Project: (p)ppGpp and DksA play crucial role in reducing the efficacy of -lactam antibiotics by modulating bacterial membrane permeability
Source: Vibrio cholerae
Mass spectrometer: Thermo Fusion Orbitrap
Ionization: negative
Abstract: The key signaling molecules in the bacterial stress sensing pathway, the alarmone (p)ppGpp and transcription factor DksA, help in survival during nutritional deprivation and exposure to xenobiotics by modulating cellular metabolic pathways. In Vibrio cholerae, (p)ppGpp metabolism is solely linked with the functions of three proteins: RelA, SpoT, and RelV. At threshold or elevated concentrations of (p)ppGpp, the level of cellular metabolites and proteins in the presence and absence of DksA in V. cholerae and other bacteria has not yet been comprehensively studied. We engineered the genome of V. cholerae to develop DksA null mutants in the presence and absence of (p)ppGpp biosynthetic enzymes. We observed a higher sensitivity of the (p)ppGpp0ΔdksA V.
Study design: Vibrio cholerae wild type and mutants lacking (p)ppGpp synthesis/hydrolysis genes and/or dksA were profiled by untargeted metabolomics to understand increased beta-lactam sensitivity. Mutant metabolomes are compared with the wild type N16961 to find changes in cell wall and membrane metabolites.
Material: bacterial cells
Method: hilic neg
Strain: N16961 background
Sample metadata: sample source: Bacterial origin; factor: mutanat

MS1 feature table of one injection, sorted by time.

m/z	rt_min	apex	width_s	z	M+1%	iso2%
134.0471	18.80	4.1e4	48	-	-	-
105.0192	18.80	3.3e4	669	-	-	-
312.9269	18.80	6.8e3	92	-	-	-
164.0352	18.80	5.0e3	154	-	-	-
151.0399	18.83	6.5e3	48	-	-	-
171.0661	18.83	6.4e3	88	-	-	-
143.0712	18.86	3.8e4	97	-	-	-
111.0450	18.86	5.1e3	37	-	-	-
264.9609	18.89	1.4e4	250	-	-	-
144.0664	18.89	5.6e3	127	-	-	-
352.9451	18.92	1.1e4	372	-	-	-
116.9723	18.95	5.4e4	28	-	-	-
127.0011	18.95	3.8e4	14	-	-	-
129.0556	18.95	3.7e4	156	-	-	-
153.0304	19.01	6.2e3	44	-	-	-
330.8982	19.01	5.1e3	49	-	-	-
108.9018	19.04	4.5e4	46	-	-	-
588.8346	19.04	8.6e3	194	-	-	-
98.9667	19.07	5.0e4	16	-	-	-
115.0399	19.07	3.7e4	19	-	-	-
83.0249	19.07	3.0e4	138	-	-	-
144.0746	19.07	4.7e3	28	-	-	-
280.8876	19.10	6.7e3	64	-	-	-
158.0821	19.10	5.2e3	147	-	-	-
98.9667	19.15	5.1e4	7	-	-	-
124.0402	19.15	1.4e4	492	-	-	-
140.9860	19.15	1.1e4	150	-	-	-
143.9784	19.15	5.1e3	143	-	-	-
127.0011	19.18	3.3e4	14	-	-	-
123.0086	19.18	5.2e3	112	-	-	-
240.7982	19.18	4.8e3	39	-	-	-
134.0470	19.21	4.1e4	14	-	-	-
143.0712	19.21	3.6e4	60	-	-	-
213.1497	19.21	6.7e3	55	-	-	-
141.0555	19.21	5.0e3	103	-	-	-
158.9117	19.24	2.7e4	85	-	-	-
468.8678	19.27	5.3e3	65	-	-	-
436.8706	19.30	7.6e3	78	-	-	-
646.7936	19.30	6.1e3	37	-	-	-
215.0328	19.30	5.5e3	48	-	-	-
135.0310	19.30	4.9e3	166	-	-	-
220.7929	19.30	4.7e3	23	-	-	-
123.0279	19.33	7.9e3	92	-	-	-
85.0041	19.33	7.7e3	37	-	-	-
99.0198	19.33	5.8e3	72	-	-	-
89.0242	19.36	4.9e4	11	-	-	-
115.0399	19.36	3.4e4	44	-	-	-
100.0038	19.36	7.9e3	117	-	-	-
83.0249	19.39	3.8e4	23	-	-	-
160.9113	19.39	2.7e4	65	-	-	-
84.0089	19.39	1.3e4	35	-	-	-
229.0018	19.39	9.6e3	76	-	-	-
225.1861	19.39	4.9e3	221	-	-	-
270.2077	19.39	4.8e3	12	-	-	-
134.8945	19.42	3.0e4	129	-	-	-
169.8771	19.42	2.0e4	118	-	-	-
309.1747	19.42	1.4e4	9	-	-	-
95.0249	19.42	1.0e4	544	-	-	-
353.2006	19.42	9.1e3	9	-	-	-
362.9379	19.42	8.7e3	48	-	-	-
119.0249	19.42	6.8e3	51	-	-	-
295.2281	19.42	6.6e3	9	-	-	-
395.1304	19.42	6.6e3	7	-	-	-
136.0402	19.42	6.4e3	196	-	-	-
421.2269	19.42	6.0e3	7	-	-	-
114.0559	19.42	5.2e3	53	-	-	-
397.2267	19.42	4.7e3	7	-	-	-
241.2174	19.45	3.3e4	12	1	18	-
293.1795	19.45	2.8e4	7	-	-	-
409.1460	19.45	1.8e4	7	-	-	-
337.2057	19.45	1.0e4	7	-	-	-
271.2281	19.45	9.6e3	9	-	-	-
171.8742	19.45	6.1e3	99	-	-	-
208.9943	19.45	6.0e3	46	-	-	-
82.0296	19.45	5.9e3	18	-	-	-
94.0296	19.45	5.0e3	46	-	-	-
267.2331	19.48	1.7e4	9	-	-	-
423.1617	19.48	1.6e4	7	-	-	-
97.0405	19.48	9.9e3	28	-	-	-
299.2594	19.48	9.1e3	14	-	-	-
202.9605	19.48	7.7e3	41	-	-	-
136.9910	19.48	6.7e3	350	-	-	-
399.1171	19.48	6.5e3	11	-	-	-
155.0461	19.48	5.4e3	85	-	-	-
324.9821	19.48	5.2e3	64	-	-	-
269.2488	19.51	5.7e4	9	1	16	-
167.8775	19.51	1.8e4	770	-	-	-
74.0246	19.51	1.1e4	730	-	-	-
244.9612	19.51	9.8e3	104	-	-	-
86.0245	19.51	8.0e3	55	-	-	-
134.0471	19.54	3.8e4	20	-	-	-
224.1657	19.54	2.6e4	90	-	-	-
228.0045	19.54	1.5e4	120	-	-	-
222.9681	19.54	1.5e4	201	-	-	-
80.9166	19.54	7.1e3	267	-	-	-
338.8935	19.54	7.0e3	85	-	-	-
321.2108	19.54	6.4e3	9	-	-	-
87.0198	19.54	6.4e3	198	-	-	-
297.2801	19.54	6.1e3	11	-	-	-
139.0511	19.54	5.5e3	56	-	-	-
295.2644	19.54	5.3e3	7	-	-	-
352.2132	19.57	3.5e4	12	1	26	-
234.1501	19.57	3.4e4	11	-	-	-
172.9578	19.57	3.4e4	434	-	-	-
328.1687	19.57	2.6e4	11	-	-	-
337.3115	19.57	1.4e4	9	-	-	-
311.2958	19.57	1.3e4	12	-	-	-
221.1548	19.57	1.0e4	16	-	-	-
235.1215	19.57	1.0e4	14	-	-	-
157.0519	19.57	1.0e4	23	-	-	-
171.0676	19.57	9.3e3	12	-	-	-
330.1658	19.57	7.8e3	11	-	-	-
239.0598	19.57	5.7e3	21	-	-	-
124.0514	19.57	5.2e3	48	-	-	-
106.0409	19.60	3.0e4	28	-	-	-
109.0406	19.60	2.7e4	57	-	-	-
122.0358	19.60	9.2e3	43	-	-	-
212.9893	19.60	8.7e3	92	-	-	-
134.0358	19.60	8.1e3	34	-	-	-
136.0515	19.60	8.0e3	37	-	-	-
148.0259	19.60	8.0e3	34	-	-	-
107.0249	19.60	7.9e3	27	-	-	-
132.0566	19.60	7.5e3	32	-	-	-
130.0409	19.60	7.2e3	21	-	-	-
148.0515	19.60	6.8e3	25	-	-	-
108.0201	19.60	5.6e3	44	-	-	-
178.0621	19.60	5.1e3	28	-	-	-
114.9361	19.60	5.1e3	35	-	-	-
134.8945	19.62	5.1e4	12	-	-	-
91.0300	19.62	2.6e4	58	-	-	-
123.9019	19.62	2.1e4	43	-	-	-
467.2443	19.62	1.6e4	12	1	41	-
172.0628	19.62	1.4e4	25	-	-	-
168.9805	19.62	1.2e4	118	-	-	-
92.0252	19.62	1.1e4	65	-	-	-
416.8411	19.62	7.8e3	23	-	-	-
123.0562	19.62	7.4e3	57	-	-	-
120.0565	19.62	7.2e3	35	-	-	-
194.9058	19.62	6.0e3	57	-	-	-
144.0566	19.62	4.9e3	32	-	-	-
142.0409	19.62	4.7e3	16	-	-	-
220.9710	19.65	3.6e4	346	-	-	-
179.0381	19.65	3.5e4	166	-	-	-
118.0409	19.65	1.1e4	32	-	-	-
414.3593	19.65	9.5e3	11	-	-	-
408.9466	19.65	9.1e3	19	-	-	-
540.7458	19.65	9.0e3	9	-	-	-
378.8924	19.65	7.0e3	9	-	-	-
167.9832	19.68	1.5e4	562	-	-	-
380.8895	19.68	1.4e4	9	-	-	-
460.9153	19.68	8.6e3	88	-	-	-
372.9884	19.68	7.9e3	28	-	-	-
171.0676	19.68	7.8e3	11	-	-	-
144.0453	19.68	7.1e3	18	-	-	-
384.8834	19.68	6.7e3	9	-	-	-
396.9021	19.68	6.4e3	20	-	-	-
484.8419	19.68	6.4e3	46	-	-	-
420.9652	19.68	6.3e3	12	-	-	-
404.9524	19.68	5.7e3	16	-	-	-
422.9606	19.68	5.4e3	39	-	-	-
370.9915	19.68	5.0e3	14	-	-	-
125.9001	19.71	8.6e3	41	-	-	-
440.9105	19.71	6.0e3	18	-	-	-
125.8990	19.71	6.0e3	69	-	-	-
374.9855	19.71	5.6e3	11	-	-	-
344.9313	19.71	5.2e3	27	-	-	-
414.8504	19.71	5.2e3	76	-	-	-
459.3271	19.74	1.7e4	21	1	33	-
164.0208	19.74	8.6e3	76	-	-	-
416.8479	19.74	5.4e3	18	-	-	-
296.9013	19.77	1.3e4	570	-	-	-
409.3114	19.77	6.7e3	14	-	-	-
134.8945	19.80	5.3e4	12	-	-	-
350.8697	19.80	1.7e4	99	-	-	-
564.7900	19.80	9.7e3	159	-	-	-
519.3483	19.80	7.0e3	14	-	-	-
640.7200	19.80	6.2e3	14	-	-	-
518.8739	19.80	5.1e3	34	-	-	-
134.0471	19.83	3.4e4	11	-	-	-
410.8263	19.83	6.9e3	85	-	-	-
116.9723	19.86	5.3e4	44	-	-	-
394.8595	19.86	1.5e4	678	-	-	-
392.7971	19.86	8.7e3	89	-	-	-
157.0518	19.86	6.7e3	18	-	-	-
189.0894	19.86	6.6e3	53	-	-	-
566.7695	19.86	5.8e3	66	-	-	-
530.8500	19.86	5.0e3	35	-	-	-
468.8105	19.89	1.1e4	90	-	-	-
154.9472	19.89	8.2e3	44	-	-	-
534.8481	19.89	5.2e3	51	-	-	-
227.9829	19.89	4.7e3	157	-	-	-
151.0511	19.89	4.6e3	30	-	-	-
378.2280	19.92	3.5e4	71	1	23	34
296.8825	19.92	2.2e4	73	-	-	-
466.8128	19.92	1.5e4	163	-	-	-
448.8468	19.92	7.7e3	81	-	-	-
196.9943	19.95	1.6e4	97	-	-	-
156.0012	19.95	9.3e3	102	-	-	-
180.8400	19.95	8.2e3	94	-	-	-
78.9187	19.95	7.1e3	159	-	-	-
